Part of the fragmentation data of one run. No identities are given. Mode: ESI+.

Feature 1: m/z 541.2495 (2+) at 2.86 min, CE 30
[
127.0866 | 1.00
471.2197 | 0.87
301.1506 | 0.74
155.0815 | 0.64
781.3471 | 0.59
226.1186 | 0.58
396.1878 | 0.55
285.1564 | 0.55
284.1241 | 0.54
115.0866 | 0.44
611.2790 | 0.43
593.2672 | 0.31
171.0764 | 0.31
268.1285 | 0.21
368.1985 | 0.18
454.1934 | 0.18
763.3358 | 0.18
339.1668 | 0.17
782.3475 | 0.17
187.0718 | 0.16
358.1726 | 0.15
753.3495 | 0.15
483.2204 | 0.14
472.2207 | 0.14
612.2811 | 0.13
283.1395 | 0.13
204.0981 | 0.12
325.1505 | 0.11
554.2543 | 0.11
351.1668 | 0.11
566.2555 | 0.11
186.0881 | 0.11
383.1949 | 0.10
583.2861 | 0.10
457.2054 | 0.09
397.1909 | 0.09
]

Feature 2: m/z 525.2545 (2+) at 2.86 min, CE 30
[
127.0866 | 1.00
155.0815 | 0.93
341.2190 | 0.39
824.3891 | 0.36
895.4323 | 0.36
767.3685 | 0.30
583.2832 | 0.28
226.1188 | 0.25
358.1717 | 0.21
894.4418 | 0.20
129.1025 | 0.20
670.3143 | 0.16
766.3488 | 0.16
283.1403 | 0.14
208.1082 | 0.13
825.3923 | 0.12
768.3676 | 0.11
186.1239 | 0.11
169.0971 | 0.09
212.1026 | 0.09
896.4325 | 0.09
449.2135 | 0.09
301.1514 | 0.09
255.1450 | 0.08
141.1026 | 0.07
286.1392 | 0.07
352.1604 | 0.06
198.1241 | 0.06
584.2844 | 0.06
384.1886 | 0.06
527.2678 | 0.06
496.7444 | 0.06
244.1662 | 0.06
242.1135 | 0.05
189.0871 | 0.05
467.2243 | 0.05
]

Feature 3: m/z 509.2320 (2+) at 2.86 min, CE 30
[
732.3274 | 1.00
143.1180 | 0.58
588.2734 | 0.51
258.1447 | 0.41
733.3311 | 0.30
586.2577 | 0.26
173.0558 | 0.26
129.1023 | 0.22
147.0764 | 0.22
424.1937 | 0.20
201.1234 | 0.18
847.3785 | 0.14
299.1712 | 0.14
675.3042 | 0.14
489.2424 | 0.14
714.3235 | 0.12
442.2074 | 0.11
171.1126 | 0.10
471.2294 | 0.10
589.2777 | 0.10
240.1344 | 0.09
345.1898 | 0.09
159.0770 | 0.09
183.1131 | 0.09
248.1233 | 0.08
587.2609 | 0.08
600.2667 | 0.08
171.0765 | 0.07
571.2485 | 0.07
415.1898 | 0.07
424.6961 | 0.07
701.3105 | 0.07
414.2007 | 0.06
310.1493 | 0.06
734.3380 | 0.06
715.3203 | 0.06
]

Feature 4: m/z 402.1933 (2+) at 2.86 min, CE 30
[
148.0605 | 1.00
472.2404 | 0.67
102.0550 | 0.52
130.0499 | 0.51
129.1022 | 0.44
235.0928 | 0.36
86.0964 | 0.34
444.2449 | 0.29
258.1447 | 0.23
373.1716 | 0.22
185.0917 | 0.21
332.1444 | 0.17
229.1548 | 0.17
217.0816 | 0.16
240.1336 | 0.15
355.1555 | 0.15
157.0976 | 0.14
101.1075 | 0.14
245.0776 | 0.14
314.1351 | 0.13
473.2415 | 0.13
454.2281 | 0.12
167.0812 | 0.11
155.0818 | 0.11
470.2260 | 0.10
127.0867 | 0.10
356.1474 | 0.09
230.1514 | 0.09
183.1498 | 0.09
327.1671 | 0.09
455.2217 | 0.08
181.1341 | 0.08
227.0665 | 0.08
86.0603 | 0.08
199.0715 | 0.07
222.6265 | 0.07
]

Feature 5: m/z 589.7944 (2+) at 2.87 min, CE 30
[
809.4150 | 1.00
752.3938 | 0.59
226.1187 | 0.44
810.4178 | 0.35
511.2877 | 0.34
568.3090 | 0.29
920.4474 | 0.24
259.1401 | 0.18
753.3950 | 0.18
509.2516 | 0.17
517.7661 | 0.16
414.2361 | 0.15
283.1401 | 0.14
518.2644 | 0.14
127.0863 | 0.11
242.1131 | 0.11
155.0816 | 0.10
655.3406 | 0.10
198.1234 | 0.10
921.4434 | 0.10
937.4724 | 0.09
410.1665 | 0.08
244.1658 | 0.07
325.1521 | 0.07
509.7542 | 0.07
569.3087 | 0.06
392.1572 | 0.06
500.2450 | 0.06
129.1023 | 0.06
460.2360 | 0.06
938.4756 | 0.05
301.1881 | 0.05
512.2908 | 0.05
493.2807 | 0.05
791.4055 | 0.04
145.0611 | 0.04
]

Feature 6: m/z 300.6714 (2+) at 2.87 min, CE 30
[
143.1179 | 1.00
86.0964 | 0.90
70.0652 | 0.58
183.1492 | 0.28
171.0765 | 0.25
260.1606 | 0.25
430.2296 | 0.23
128.0706 | 0.19
242.1499 | 0.17
129.1023 | 0.15
86.0600 | 0.13
317.1813 | 0.12
171.1130 | 0.11
155.0815 | 0.11
72.0809 | 0.10
84.0807 | 0.10
127.0869 | 0.09
145.0971 | 0.09
157.1339 | 0.08
215.6186 | 0.07
163.1071 | 0.07
211.1440 | 0.07
299.1704 | 0.06
144.1222 | 0.06
431.2353 | 0.06
244.1643 | 0.05
206.6135 | 0.05
412.2209 | 0.05
203.1385 | 0.04
87.0995 | 0.04
100.0755 | 0.04
415.2377 | 0.04
143.0816 | 0.04
286.1415 | 0.03
116.0710 | 0.03
201.1230 | 0.03
]

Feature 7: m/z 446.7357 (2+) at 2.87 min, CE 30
[
276.1190 | 1.00
554.3045 | 0.59
171.0764 | 0.55
625.3417 | 0.50
722.3950 | 0.28
497.2829 | 0.26
779.4164 | 0.25
361.7008 | 0.23
141.1022 | 0.22
143.0817 | 0.19
258.1082 | 0.17
155.0815 | 0.16
169.0970 | 0.14
127.0865 | 0.14
626.3442 | 0.13
226.1188 | 0.13
555.3068 | 0.13
277.1220 | 0.11
723.3969 | 0.09
143.1179 | 0.08
780.4192 | 0.08
362.2027 | 0.06
189.0869 | 0.06
255.1446 | 0.05
329.1932 | 0.05
498.2874 | 0.05
268.1294 | 0.05
312.1684 | 0.04
283.1398 | 0.04
172.0802 | 0.04
311.1720 | 0.04
249.1444 | 0.04
198.1234 | 0.03
129.1027 | 0.03
537.2759 | 0.03
400.2303 | 0.03
]

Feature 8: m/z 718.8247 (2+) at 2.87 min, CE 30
[
244.1290 | 1.00
511.2510 | 0.71
512.2546 | 0.70
414.1982 | 0.52
1195.5278 | 0.43
628.2704 | 0.37
655.7986 | 0.35
1310.5863 | 0.35
682.3201 | 0.35
629.2694 | 0.34
513.2525 | 0.33
928.4042 | 0.33
534.2357 | 0.33
245.1318 | 0.32
757.3273 | 0.32
171.0765 | 0.31
1067.4686 | 0.31
448.7005 | 0.31
449.2004 | 0.31
415.2007 | 0.30
927.3996 | 0.30
758.3329 | 0.29
169.0971 | 0.29
799.3438 | 0.26
800.3459 | 0.26
1066.4781 | 0.24
533.7323 | 0.24
1025.4645 | 0.23
897.3965 | 0.22
1196.5265 | 0.22
630.2725 | 0.22
268.1284 | 0.21
683.3254 | 0.20
681.3152 | 0.20
896.3884 | 0.20
1197.5331 | 0.20
]

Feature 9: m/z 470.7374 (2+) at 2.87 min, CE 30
[
301.1505 | 1.00
244.1293 | 0.83
155.0813 | 0.80
625.3055 | 0.75
147.0763 | 0.65
226.1182 | 0.64
127.0866 | 0.51
765.3997 | 0.49
173.0920 | 0.41
197.1040 | 0.35
101.0710 | 0.27
626.3139 | 0.25
214.1309 | 0.24
169.0972 | 0.23
361.6823 | 0.23
766.4005 | 0.23
171.0759 | 0.21
570.2875 | 0.18
597.3088 | 0.18
793.3923 | 0.18
260.1244 | 0.16
129.0658 | 0.16
115.0873 | 0.15
362.1836 | 0.15
129.1025 | 0.14
283.1400 | 0.13
171.1134 | 0.12
172.1087 | 0.12
410.2036 | 0.12
794.4023 | 0.11
141.1025 | 0.11
143.1187 | 0.11
313.1558 | 0.10
242.1147 | 0.10
651.3085 | 0.09
228.1340 | 0.09
]

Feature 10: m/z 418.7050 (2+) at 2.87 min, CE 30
[
329.1933 | 1.00
127.0865 | 0.58
155.0813 | 0.53
554.3051 | 0.38
115.0865 | 0.37
226.1185 | 0.33
277.6560 | 0.33
683.3466 | 0.30
612.3127 | 0.30
269.1418 | 0.29
440.2258 | 0.27
175.1194 | 0.26
555.2962 | 0.22
457.2518 | 0.22
272.1714 | 0.21
129.1022 | 0.20
278.1506 | 0.20
102.0548 | 0.18
169.0603 | 0.16
110.0716 | 0.16
611.3288 | 0.14
255.1451 | 0.13
198.0873 | 0.13
458.2396 | 0.13
141.1025 | 0.12
330.1947 | 0.12
312.1658 | 0.11
682.3636 | 0.11
101.0713 | 0.11
283.1409 | 0.10
625.3420 | 0.10
130.0501 | 0.10
283.1029 | 0.09
592.2806 | 0.09
238.0831 | 0.09
212.1027 | 0.09
]

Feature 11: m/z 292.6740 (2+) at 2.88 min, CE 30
[
143.1179 | 1.00
86.0964 | 0.66
414.2347 | 0.38
244.1654 | 0.35
207.6209 | 0.25
301.1867 | 0.22
70.0651 | 0.21
129.1022 | 0.14
84.0808 | 0.13
86.0601 | 0.13
226.1552 | 0.11
171.0764 | 0.10
171.1127 | 0.08
415.2386 | 0.08
147.1127 | 0.07
72.0807 | 0.05
155.0813 | 0.05
208.1229 | 0.05
144.1217 | 0.05
127.0867 | 0.04
286.1388 | 0.04
143.0817 | 0.03
245.1679 | 0.03
130.0868 | 0.03
302.1906 | 0.02
101.1072 | 0.02
120.0808 | 0.02
87.0997 | 0.02
]

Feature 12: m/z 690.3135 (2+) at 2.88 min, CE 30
[
187.1077 | 1.00
454.2296 | 0.81
798.3380 | 0.45
357.1772 | 0.44
448.1991 | 0.44
628.2685 | 0.43
926.3968 | 0.41
756.3249 | 0.39
624.2986 | 0.36
1065.4594 | 0.27
1193.5192 | 0.26
171.0761 | 0.22
626.2830 | 0.22
533.2335 | 0.21
1251.5612 | 0.19
728.3339 | 0.18
895.3911 | 0.18
244.1291 | 0.17
399.6723 | 0.16
799.3375 | 0.15
1023.4493 | 0.14
1165.5195 | 0.13
448.7023 | 0.13
268.1292 | 0.13
927.3970 | 0.13
1066.4648 | 0.12
1194.5153 | 0.12
1138.5149 | 0.12
511.2518 | 0.11
504.7224 | 0.11
626.7872 | 0.11
588.2626 | 0.10
898.4029 | 0.10
1252.5580 | 0.10
455.2331 | 0.10
155.0816 | 0.09
]

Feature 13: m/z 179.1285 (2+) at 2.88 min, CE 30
[
70.0651 | 1.00
84.0808 | 0.44
86.0964 | 0.37
129.1021 | 0.36
179.1286 | 0.17
260.1967 | 0.12
147.1130 | 0.07
69.0699 | 0.07
243.1697 | 0.07
226.1553 | 0.05
132.1017 | 0.05
71.0684 | 0.04
99.5836 | 0.04
101.1074 | 0.04
147.6124 | 0.04
244.1671 | 0.03
252.1709 | 0.03
181.1340 | 0.03
156.1256 | 0.02
209.1292 | 0.02
]

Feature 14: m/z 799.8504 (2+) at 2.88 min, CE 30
[
1308.5804 | 1.00
511.2511 | 0.58
1309.5862 | 0.45
244.1295 | 0.42
179.0816 | 0.41
209.0923 | 0.41
681.3196 | 0.31
414.1986 | 0.26
207.0762 | 0.25
237.0873 | 0.24
628.2701 | 0.22
399.2068 | 0.20
654.7963 | 0.18
398.2042 | 0.16
400.2096 | 0.16
864.3504 | 0.16
671.3219 | 0.15
798.3395 | 0.14
227.1031 | 0.14
1138.5186 | 0.14
1065.4611 | 0.13
171.0761 | 0.13
655.2932 | 0.13
895.3976 | 0.12
260.1245 | 0.12
533.2332 | 0.12
1004.4095 | 0.10
1034.4221 | 0.10
169.0965 | 0.10
1023.4805 | 0.10
448.1986 | 0.09
1195.5322 | 0.09
512.2535 | 0.08
834.3381 | 0.08
989.4320 | 0.08
845.3732 | 0.08
]

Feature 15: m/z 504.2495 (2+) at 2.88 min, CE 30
[
651.3213 | 1.00
623.3268 | 0.36
357.1767 | 0.32
260.1242 | 0.31
197.1035 | 0.31
652.3250 | 0.26
624.3065 | 0.22
214.1299 | 0.20
374.6905 | 0.19
171.0766 | 0.17
289.6558 | 0.15
217.1183 | 0.15
241.1293 | 0.14
481.2525 | 0.12
127.0865 | 0.11
326.1632 | 0.11
155.0818 | 0.10
129.1021 | 0.10
143.0818 | 0.08
748.3770 | 0.08
384.1990 | 0.08
268.1289 | 0.08
594.3002 | 0.07
764.3671 | 0.06
318.1668 | 0.06
375.1924 | 0.06
438.1982 | 0.05
297.6537 | 0.05
625.3006 | 0.05
358.1802 | 0.05
346.1816 | 0.05
431.2166 | 0.05
527.2413 | 0.04
300.1558 | 0.04
115.0868 | 0.04
382.6900 | 0.04
]

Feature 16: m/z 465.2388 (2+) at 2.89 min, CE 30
[
560.2674 | 1.00
257.1244 | 0.57
129.1023 | 0.51
356.1931 | 0.44
186.1236 | 0.38
129.0659 | 0.34
342.2137 | 0.24
228.0981 | 0.22
561.2699 | 0.20
101.0710 | 0.20
229.1294 | 0.20
197.1284 | 0.19
155.0816 | 0.19
200.1032 | 0.17
280.6368 | 0.16
268.1649 | 0.14
171.0763 | 0.13
243.1455 | 0.13
169.1335 | 0.13
212.1033 | 0.13
143.1180 | 0.12
186.0888 | 0.12
325.1861 | 0.11
413.2152 | 0.11
390.2014 | 0.10
333.1757 | 0.10
447.2206 | 0.09
542.2539 | 0.08
253.1301 | 0.06
357.1948 | 0.06
395.2051 | 0.06
143.0820 | 0.06
299.1725 | 0.05
127.0868 | 0.05
214.1553 | 0.05
271.1773 | 0.04
]

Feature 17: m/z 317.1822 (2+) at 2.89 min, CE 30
[
86.0964 | 1.00
189.1231 | 0.17
171.1127 | 0.10
129.1022 | 0.08
70.0651 | 0.08
143.1177 | 0.08
86.0601 | 0.07
84.0808 | 0.06
147.0761 | 0.06
129.0660 | 0.05
72.0808 | 0.05
120.0808 | 0.05
204.0970 | 0.04
242.1499 | 0.04
201.1228 | 0.04
84.0442 | 0.03
171.0766 | 0.03
246.1459 | 0.03
110.0712 | 0.03
102.0550 | 0.02
197.1293 | 0.02
101.0710 | 0.02
130.0498 | 0.02
177.1020 | 0.02
]

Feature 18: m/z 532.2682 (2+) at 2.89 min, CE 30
[
554.3041 | 1.00
361.7006 | 0.91
722.3940 | 0.90
779.4151 | 0.67
625.3411 | 0.59
497.2826 | 0.49
171.0763 | 0.48
446.7350 | 0.48
892.4619 | 0.42
362.2018 | 0.29
172.0713 | 0.25
143.0815 | 0.24
723.3961 | 0.22
780.4188 | 0.21
555.3066 | 0.21
127.0500 | 0.21
268.0927 | 0.20
390.2110 | 0.20
169.0971 | 0.19
893.4677 | 0.17
155.0451 | 0.17
447.2365 | 0.17
141.1021 | 0.16
325.1134 | 0.16
226.1180 | 0.14
339.1655 | 0.14
626.3460 | 0.12
155.0813 | 0.11
127.0863 | 0.11
396.1878 | 0.11
268.1292 | 0.11
311.1722 | 0.10
532.2614 | 0.10
329.1929 | 0.10
498.2872 | 0.07
240.0981 | 0.07
]

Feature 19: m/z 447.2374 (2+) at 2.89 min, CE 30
[
554.3043 | 1.00
625.3412 | 0.77
171.0763 | 0.49
497.2825 | 0.41
779.4152 | 0.35
361.7007 | 0.33
143.0813 | 0.32
722.3942 | 0.31
141.1022 | 0.31
555.3068 | 0.30
626.3441 | 0.25
169.0968 | 0.23
155.0814 | 0.21
127.0866 | 0.18
226.1185 | 0.18
780.4182 | 0.17
723.3977 | 0.16
277.1221 | 0.15
276.1187 | 0.15
362.2029 | 0.13
268.1285 | 0.12
498.2854 | 0.10
312.1670 | 0.09
329.1931 | 0.09
249.1441 | 0.07
311.1715 | 0.07
537.2781 | 0.06
255.1441 | 0.06
339.1661 | 0.05
627.3477 | 0.05
172.0796 | 0.05
400.2293 | 0.05
396.1877 | 0.04
143.1181 | 0.04
283.1409 | 0.04
556.3105 | 0.04
]

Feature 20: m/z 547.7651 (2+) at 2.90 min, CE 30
[
780.3634 | 1.00
513.2421 | 0.39
781.3658 | 0.34
343.1723 | 0.30
147.0765 | 0.22
752.3665 | 0.22
315.1705 | 0.20
305.6513 | 0.19
582.2904 | 0.18
920.4622 | 0.17
610.2965 | 0.14
485.2402 | 0.13
390.6847 | 0.13
169.0964 | 0.12
948.4528 | 0.11
495.2291 | 0.09
141.1028 | 0.08
226.1183 | 0.08
921.4583 | 0.08
381.6801 | 0.07
268.1299 | 0.07
339.1662 | 0.06
753.3704 | 0.06
514.2469 | 0.06
127.0863 | 0.06
155.0808 | 0.06
362.1737 | 0.06
171.0765 | 0.05
949.4456 | 0.05
465.7264 | 0.05
438.1982 | 0.05
583.2910 | 0.05
391.1866 | 0.05
439.2119 | 0.04
129.1023 | 0.04
1005.4756 | 0.04
]

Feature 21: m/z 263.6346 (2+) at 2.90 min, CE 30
[
84.0443 | 1.00
227.1136 | 0.47
110.0712 | 0.46
86.0964 | 0.30
397.2193 | 0.12
308.1716 | 0.10
141.0658 | 0.09
251.1501 | 0.07
102.0549 | 0.07
340.1976 | 0.07
290.1611 | 0.06
209.1033 | 0.06
169.0607 | 0.06
166.0610 | 0.06
90.0549 | 0.06
143.1177 | 0.05
199.1133 | 0.05
228.1169 | 0.04
113.0709 | 0.03
85.0476 | 0.03
362.1819 | 0.03
210.1051 | 0.03
96.0443 | 0.03
138.0660 | 0.03
234.1234 | 0.02
254.1493 | 0.02
70.0651 | 0.02
157.1334 | 0.02
391.2094 | 0.02
]

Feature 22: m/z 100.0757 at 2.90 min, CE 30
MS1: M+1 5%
[
100.0756 | 1.00
100.0396 | 0.01
]

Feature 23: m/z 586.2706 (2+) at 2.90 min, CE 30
[
187.1076 | 1.00
985.4340 | 0.43
900.4156 | 0.38
244.1292 | 0.34
155.0814 | 0.33
127.0865 | 0.24
957.4382 | 0.22
760.3230 | 0.21
928.4128 | 0.20
986.4380 | 0.17
901.4188 | 0.14
958.4401 | 0.09
929.4219 | 0.08
188.1107 | 0.07
415.2407 | 0.06
226.1189 | 0.06
761.3270 | 0.06
602.2561 | 0.05
129.1022 | 0.05
358.1787 | 0.05
732.3295 | 0.04
742.3100 | 0.04
416.1782 | 0.04
357.1750 | 0.04
171.0756 | 0.04
412.2156 | 0.04
359.1826 | 0.03
484.2127 | 0.03
726.3494 | 0.03
455.7047 | 0.03
641.3354 | 0.03
414.2345 | 0.03
141.1025 | 0.03
420.1873 | 0.03
245.1320 | 0.03
841.3829 | 0.03
]

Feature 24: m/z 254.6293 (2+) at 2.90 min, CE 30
[
84.0444 | 1.00
110.0712 | 0.56
227.1137 | 0.43
86.0964 | 0.26
141.0658 | 0.08
308.1717 | 0.07
251.1501 | 0.07
209.1033 | 0.07
143.1179 | 0.06
290.1610 | 0.06
166.0611 | 0.05
397.2195 | 0.05
169.0609 | 0.05
340.1978 | 0.05
90.0550 | 0.04
85.0476 | 0.03
113.0710 | 0.03
228.1172 | 0.03
234.1239 | 0.03
96.0443 | 0.03
362.1819 | 0.03
138.0660 | 0.03
156.0771 | 0.02
]

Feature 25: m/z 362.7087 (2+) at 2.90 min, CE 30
[
143.1179 | 1.00
554.3045 | 0.97
400.2304 | 0.41
249.1451 | 0.28
127.0866 | 0.25
555.3071 | 0.24
171.1127 | 0.24
329.1933 | 0.19
155.0815 | 0.17
497.2832 | 0.17
537.2787 | 0.11
255.1447 | 0.09
332.1824 | 0.09
312.1667 | 0.08
401.2332 | 0.07
249.6467 | 0.07
144.1217 | 0.05
277.6555 | 0.04
175.1190 | 0.04
226.1186 | 0.04
498.2845 | 0.04
272.1716 | 0.04
141.1023 | 0.03
86.0964 | 0.03
330.1958 | 0.03
228.1346 | 0.03
332.6832 | 0.03
653.3746 | 0.03
538.2814 | 0.03
169.0961 | 0.02
383.2048 | 0.02
167.0816 | 0.02
536.2925 | 0.02
212.1391 | 0.02
283.1393 | 0.02
]

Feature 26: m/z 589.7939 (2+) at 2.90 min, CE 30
[
810.4188 | 1.00
809.4152 | 0.87
753.3956 | 0.75
752.3934 | 0.69
518.2623 | 0.53
226.1186 | 0.46
511.2893 | 0.36
568.3087 | 0.35
512.2920 | 0.27
921.4486 | 0.26
938.4638 | 0.26
811.4175 | 0.24
509.7546 | 0.23
569.3122 | 0.22
518.7630 | 0.21
127.0861 | 0.21
414.2371 | 0.21
155.0814 | 0.19
284.1238 | 0.19
259.1396 | 0.18
920.4542 | 0.16
242.1133 | 0.16
754.3995 | 0.15
939.4664 | 0.14
655.3423 | 0.13
198.1241 | 0.12
129.1024 | 0.12
227.1014 | 0.11
244.1654 | 0.11
283.1407 | 0.11
227.1236 | 0.11
519.2635 | 0.10
656.3454 | 0.10
376.7005 | 0.10
509.2546 | 0.10
410.1689 | 0.10
]

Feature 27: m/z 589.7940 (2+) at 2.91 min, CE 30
[
809.4147 | 1.00
752.3939 | 0.61
810.4172 | 0.42
226.1188 | 0.37
511.2877 | 0.35
568.3095 | 0.35
518.2607 | 0.30
753.3940 | 0.25
920.4424 | 0.25
938.4646 | 0.17
242.1133 | 0.15
414.2347 | 0.14
655.3398 | 0.14
509.2484 | 0.14
259.1405 | 0.14
921.4526 | 0.13
127.0868 | 0.13
283.1402 | 0.11
155.0819 | 0.09
937.4724 | 0.09
569.3100 | 0.08
518.7621 | 0.08
512.2897 | 0.08
410.1681 | 0.08
460.2372 | 0.07
517.7654 | 0.07
376.7012 | 0.07
198.1240 | 0.07
392.1573 | 0.07
244.1662 | 0.07
129.1024 | 0.07
224.1028 | 0.06
227.1016 | 0.06
268.1287 | 0.06
493.2812 | 0.06
811.4276 | 0.06
]

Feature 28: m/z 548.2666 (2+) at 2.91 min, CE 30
[
780.3634 | 1.00
781.3654 | 0.44
513.2420 | 0.41
343.1724 | 0.31
315.1703 | 0.23
752.3680 | 0.22
147.0764 | 0.20
582.2886 | 0.18
305.6510 | 0.17
485.2383 | 0.15
920.4574 | 0.14
390.6862 | 0.14
610.2935 | 0.13
169.0969 | 0.13
514.2466 | 0.12
141.1023 | 0.10
753.3709 | 0.09
495.2300 | 0.09
782.3707 | 0.09
948.4531 | 0.09
921.4565 | 0.08
362.1754 | 0.08
439.2093 | 0.07
381.6790 | 0.07
268.1296 | 0.06
391.1866 | 0.06
226.1191 | 0.06
306.1499 | 0.06
583.2939 | 0.06
949.4517 | 0.05
339.1671 | 0.05
171.0768 | 0.05
438.1987 | 0.05
344.1749 | 0.04
155.0816 | 0.04
214.1299 | 0.04
]

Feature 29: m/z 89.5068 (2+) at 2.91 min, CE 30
[
77.9988 | 1.00
87.0040 | 0.84
113.9637 | 0.40
44.0495 | 0.31
42.0339 | 0.13
89.5066 | 0.12
82.9966 | 0.08
98.5121 | 0.08
131.9745 | 0.07
68.9937 | 0.07
87.5047 | 0.03
72.0444 | 0.03
78.5000 | 0.03
77.5003 | 0.02
]

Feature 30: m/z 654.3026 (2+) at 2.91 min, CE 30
[
357.1770 | 1.00
951.4287 | 0.98
1122.5181 | 0.90
260.1241 | 0.54
624.2983 | 0.41
952.4300 | 0.37
514.2370 | 0.37
1123.5232 | 0.36
186.0874 | 0.35
169.0605 | 0.32
923.4284 | 0.31
766.3491 | 0.28
171.0762 | 0.26
794.3689 | 0.21
632.3076 | 0.21
1007.4863 | 0.20
781.3586 | 0.18
516.2318 | 0.17
527.2490 | 0.16
684.3063 | 0.14
358.1810 | 0.13
934.3979 | 0.13
268.1293 | 0.12
924.4371 | 0.12
525.2447 | 0.12
155.0819 | 0.12
467.7069 | 0.12
141.0662 | 0.11
651.3178 | 0.11
476.2170 | 0.11
524.7453 | 0.11
467.2115 | 0.09
329.1567 | 0.09
877.3842 | 0.09
439.7091 | 0.09
438.2000 | 0.09
]

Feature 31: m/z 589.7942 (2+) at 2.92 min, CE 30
[
809.4152 | 1.00
752.3932 | 0.71
810.4172 | 0.39
511.2874 | 0.39
518.2594 | 0.33
226.1183 | 0.31
568.3083 | 0.28
753.3968 | 0.26
938.4684 | 0.22
655.3433 | 0.19
920.4501 | 0.19
518.7585 | 0.16
414.2359 | 0.16
284.1235 | 0.15
127.0873 | 0.15
227.1019 | 0.14
155.0815 | 0.14
242.1141 | 0.12
517.7683 | 0.12
259.1403 | 0.11
283.1409 | 0.11
509.2510 | 0.11
509.7537 | 0.11
198.1239 | 0.10
224.1035 | 0.09
921.4484 | 0.09
512.2932 | 0.08
199.1074 | 0.08
500.2437 | 0.07
244.1646 | 0.07
226.9347 | 0.06
301.1858 | 0.06
325.1512 | 0.06
410.1695 | 0.06
129.1021 | 0.06
493.2781 | 0.06
]

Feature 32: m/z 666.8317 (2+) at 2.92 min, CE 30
[
809.4155 | 1.00
752.3935 | 0.56
511.2874 | 0.45
1034.5258 | 0.40
155.0814 | 0.38
810.4183 | 0.33
1178.5789 | 0.31
568.3092 | 0.27
1091.5508 | 0.22
517.7675 | 0.22
414.2351 | 0.21
920.4457 | 0.21
224.1030 | 0.19
226.1188 | 0.19
1179.5819 | 0.18
753.3981 | 0.17
1035.5267 | 0.17
281.1249 | 0.16
666.8322 | 0.15
299.1348 | 0.14
518.2665 | 0.13
242.1133 | 0.13
937.4766 | 0.11
244.1655 | 0.11
1092.5457 | 0.10
638.3199 | 0.10
509.2513 | 0.09
546.2853 | 0.08
301.1865 | 0.08
524.2466 | 0.07
507.2221 | 0.07
512.2900 | 0.07
655.3420 | 0.07
921.4556 | 0.07
167.0814 | 0.07
392.1560 | 0.06
]

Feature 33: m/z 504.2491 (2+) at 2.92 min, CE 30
[
244.1291 | 1.00
155.0815 | 0.27
639.2736 | 0.21
245.1328 | 0.13
454.1927 | 0.13
339.1661 | 0.12
127.0864 | 0.12
528.2410 | 0.09
226.1187 | 0.08
147.0764 | 0.08
467.2254 | 0.07
767.3294 | 0.07
242.1132 | 0.06
268.1293 | 0.06
640.2758 | 0.06
396.1864 | 0.06
285.1556 | 0.05
542.2223 | 0.05
171.0758 | 0.05
301.1134 | 0.05
129.1024 | 0.04
511.2125 | 0.04
431.1915 | 0.04
311.1725 | 0.04
129.0659 | 0.04
436.1837 | 0.03
768.3380 | 0.03
621.2656 | 0.03
439.2318 | 0.03
357.1400 | 0.03
611.2807 | 0.03
750.3144 | 0.03
652.3192 | 0.03
749.3141 | 0.02
656.2941 | 0.02
408.1923 | 0.02
]

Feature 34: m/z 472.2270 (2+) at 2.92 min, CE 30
[
572.3036 | 1.00
101.0709 | 0.64
129.1022 | 0.60
283.1765 | 0.53
129.0660 | 0.50
173.0557 | 0.43
155.0815 | 0.33
286.6548 | 0.31
186.1238 | 0.29
244.0929 | 0.28
398.2046 | 0.24
145.0609 | 0.22
573.3060 | 0.21
127.0868 | 0.17
475.2511 | 0.17
199.0714 | 0.17
554.2916 | 0.15
418.2294 | 0.15
244.1292 | 0.14
226.1189 | 0.13
301.1162 | 0.12
326.1449 | 0.12
455.2262 | 0.12
301.1478 | 0.10
270.1078 | 0.10
127.0502 | 0.10
344.1566 | 0.10
269.1232 | 0.09
643.3394 | 0.09
198.0872 | 0.08
172.1082 | 0.07
190.0825 | 0.07
145.0974 | 0.07
302.1522 | 0.07
169.0969 | 0.07
143.1181 | 0.07
]

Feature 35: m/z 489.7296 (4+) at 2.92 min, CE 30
[
599.2650 | 1.00
426.2097 | 0.99
329.1928 | 0.88
412.2304 | 0.87
684.3011 | 0.85
476.2275 | 0.68
684.8004 | 0.67
585.2670 | 0.52
670.2994 | 0.46
599.7646 | 0.43
214.1298 | 0.36
203.1024 | 0.35
380.1943 | 0.31
670.8069 | 0.31
598.2570 | 0.30
726.8452 | 0.28
483.2322 | 0.28
747.3538 | 0.27
600.2712 | 0.26
171.0763 | 0.24
582.3391 | 0.23
647.8239 | 0.23
585.7743 | 0.23
413.2315 | 0.22
675.2943 | 0.22
175.1198 | 0.22
206.6182 | 0.21
727.3437 | 0.20
525.3140 | 0.18
671.3055 | 0.18
244.0933 | 0.17
695.3818 | 0.17
385.2052 | 0.16
675.7942 | 0.16
741.3478 | 0.15
661.2996 | 0.15
]

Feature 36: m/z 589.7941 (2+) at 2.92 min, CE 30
[
809.4148 | 1.00
752.3934 | 0.76
511.2876 | 0.44
810.4188 | 0.42
518.2600 | 0.37
226.1188 | 0.30
568.3126 | 0.30
753.3993 | 0.26
920.4507 | 0.24
938.4588 | 0.24
127.0866 | 0.19
284.1242 | 0.18
655.3403 | 0.18
509.2518 | 0.16
414.2372 | 0.16
199.1074 | 0.15
155.0814 | 0.15
242.1150 | 0.14
227.0997 | 0.13
259.1408 | 0.13
518.7573 | 0.13
921.4531 | 0.09
939.4609 | 0.09
512.2896 | 0.09
244.1661 | 0.08
283.1388 | 0.08
224.1034 | 0.08
410.1670 | 0.08
145.0608 | 0.07
376.7008 | 0.07
129.1023 | 0.06
937.4584 | 0.06
198.1235 | 0.06
517.7684 | 0.06
392.1559 | 0.06
171.0765 | 0.06
]

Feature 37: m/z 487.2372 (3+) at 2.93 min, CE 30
[
317.1455 | 1.00
554.3044 | 0.89
171.0764 | 0.52
497.2818 | 0.44
242.1134 | 0.41
566.2328 | 0.40
495.1926 | 0.37
653.3783 | 0.32
894.4784 | 0.28
736.3018 | 0.25
781.4318 | 0.24
807.3383 | 0.24
555.3063 | 0.22
400.2307 | 0.22
288.1546 | 0.19
249.1441 | 0.15
329.1939 | 0.14
567.2250 | 0.13
245.1133 | 0.12
195.0868 | 0.12
204.0972 | 0.12
895.4848 | 0.12
155.0818 | 0.12
724.4103 | 0.11
313.1870 | 0.11
312.1665 | 0.11
537.2812 | 0.11
189.0867 | 0.10
498.2854 | 0.10
654.3746 | 0.10
808.3409 | 0.10
219.5904 | 0.10
737.3037 | 0.09
496.1940 | 0.09
548.2222 | 0.09
255.1455 | 0.09
]

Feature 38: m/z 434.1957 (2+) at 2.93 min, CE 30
[
438.1985 | 1.00
159.0764 | 0.52
511.2513 | 0.38
141.0658 | 0.35
171.0764 | 0.27
187.0711 | 0.26
268.1289 | 0.22
244.1294 | 0.22
414.1978 | 0.19
102.0550 | 0.17
439.2007 | 0.17
155.0817 | 0.15
127.0863 | 0.12
624.2598 | 0.11
512.2548 | 0.09
301.1507 | 0.08
606.2739 | 0.07
169.0978 | 0.07
143.0821 | 0.06
124.0389 | 0.06
454.1893 | 0.06
381.1765 | 0.05
147.0768 | 0.05
339.1670 | 0.05
226.1188 | 0.05
284.1247 | 0.04
325.1510 | 0.04
141.1025 | 0.04
681.3231 | 0.04
142.0504 | 0.04
341.1466 | 0.04
129.1030 | 0.04
436.2169 | 0.04
96.0443 | 0.03
211.1080 | 0.03
115.0870 | 0.03
]

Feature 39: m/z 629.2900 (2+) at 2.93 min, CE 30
[
272.1603 | 1.00
329.1820 | 0.51
337.1871 | 0.48
254.1498 | 0.41
169.1335 | 0.36
843.3822 | 0.34
155.0815 | 0.33
586.2822 | 0.31
197.1284 | 0.31
143.1178 | 0.20
266.1123 | 0.18
358.1357 | 0.18
422.1973 | 0.17
536.2476 | 0.17
226.1551 | 0.15
365.1826 | 0.13
171.1130 | 0.12
554.2601 | 0.12
439.2308 | 0.12
369.1761 | 0.10
629.2811 | 0.10
301.1136 | 0.10
416.2198 | 0.09
383.1532 | 0.09
673.3156 | 0.09
412.1816 | 0.08
457.2420 | 0.08
340.1245 | 0.08
175.1070 | 0.08
311.1726 | 0.08
582.2923 | 0.07
730.3414 | 0.07
173.0565 | 0.07
420.1517 | 0.07
283.1031 | 0.07
355.1621 | 0.07
]

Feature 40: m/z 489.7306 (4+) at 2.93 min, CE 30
[
426.2101 | 1.00
599.2656 | 0.96
684.3007 | 0.92
412.2306 | 0.87
329.1931 | 0.84
684.7997 | 0.71
476.2307 | 0.70
670.3011 | 0.51
585.2700 | 0.43
599.7662 | 0.42
598.2600 | 0.37
214.1304 | 0.35
600.2707 | 0.32
726.8469 | 0.30
670.8065 | 0.30
171.0762 | 0.29
483.2290 | 0.28
585.7712 | 0.27
582.3392 | 0.25
206.6180 | 0.24
380.1937 | 0.24
175.1197 | 0.24
685.2999 | 0.23
427.2112 | 0.23
675.7935 | 0.22
244.0932 | 0.20
727.3469 | 0.20
413.2333 | 0.19
675.2936 | 0.19
695.3824 | 0.18
525.3145 | 0.17
385.2056 | 0.16
477.2322 | 0.16
312.1665 | 0.15
589.3129 | 0.15
203.1020 | 0.15
]

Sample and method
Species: Lacticaseibacillus casei
MS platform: Thermo Orbitrap Exploris 120
Method: positive ion mode, reversed phase
Dose: 1.5 mM
Time: 2 hours
Genotype: evolved strain
Material: bacterial cells
Medium: MRS
Treatment: hydrogen peroxide oxidative stress
Title: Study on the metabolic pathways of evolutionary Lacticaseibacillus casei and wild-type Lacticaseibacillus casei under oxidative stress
